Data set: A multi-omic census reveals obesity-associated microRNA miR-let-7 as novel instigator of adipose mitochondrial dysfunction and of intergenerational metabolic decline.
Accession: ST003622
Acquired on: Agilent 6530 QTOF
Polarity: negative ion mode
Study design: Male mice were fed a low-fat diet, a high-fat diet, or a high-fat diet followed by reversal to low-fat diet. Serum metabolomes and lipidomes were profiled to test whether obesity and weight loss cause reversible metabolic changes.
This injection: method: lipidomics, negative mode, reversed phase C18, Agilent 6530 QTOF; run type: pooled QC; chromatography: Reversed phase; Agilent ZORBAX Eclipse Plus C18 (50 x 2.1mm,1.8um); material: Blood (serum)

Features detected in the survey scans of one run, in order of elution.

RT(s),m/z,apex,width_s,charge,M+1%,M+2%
68,729.388,1.5e3,7,-,-,-
68,161.048,1.2e3,24,-,-,-
68,449.154,1.2e3,25,-,-,-
68,282.256,1.1e3,8,-,-,-
68,731.421,1.1e3,11,-,-,-
68,639.363,1.1e3,3,-,-,-
68,353.212,2.1e3,16,-,-,-
68,697.362,2.0e3,7,-,-,-
68,151.002,1.8e3,8,-,-,-
69,599.327,3.1e3,6,-,-,-
69,155.006,2.5e3,8,-,-,-
69,652.381,1.7e3,4,-,-,-
69,527.308,1.4e3,12,-,-,-
69,325.183,1.1e3,4,-,-,-
69,686.375,2.6e3,15,-,-,-
69,511.309,1.9e3,7,-,-,-
69,352.216,1.8e3,28,-,-,-
69,1155.678,1.2e3,9,-,-,-
69,299.255,2.1e3,5,-,-,-
69,612.326,1.5e3,11,-,-,-
69,519.283,1.5e3,7,-,-,-
69,387.179,1.4e3,3,-,-,-
69,217.164,1.2e3,2,-,-,-
69,795.342,1.2e3,8,-,-,-
69,622.341,1.1e3,9,-,-,-
70,532.305,1.5e3,4,-,-,-
70,592.311,1.5e3,13,-,-,-
70,876.342,1.3e3,11,-,-,-
70,1295.683,1.2e3,7,-,-,-
70,631.381,2.6e3,4,-,-,-
71,601.378,3.1e3,7,-,-,-
71,1213.683,2.5e3,7,1,69,32
71,1100.694,1.8e3,9,-,-,-
71,632.375,1.4e3,8,-,-,-
71,687.387,1.3e3,13,-,-,-
71,1025.630,1.1e3,4,-,-,-
71,330.266,1.1e3,4,-,-,-
71,794.341,2.8e3,10,-,-,-
71,236.974,2.0e3,17,-,-,-
71,240.978,1.9e3,27,-,-,-
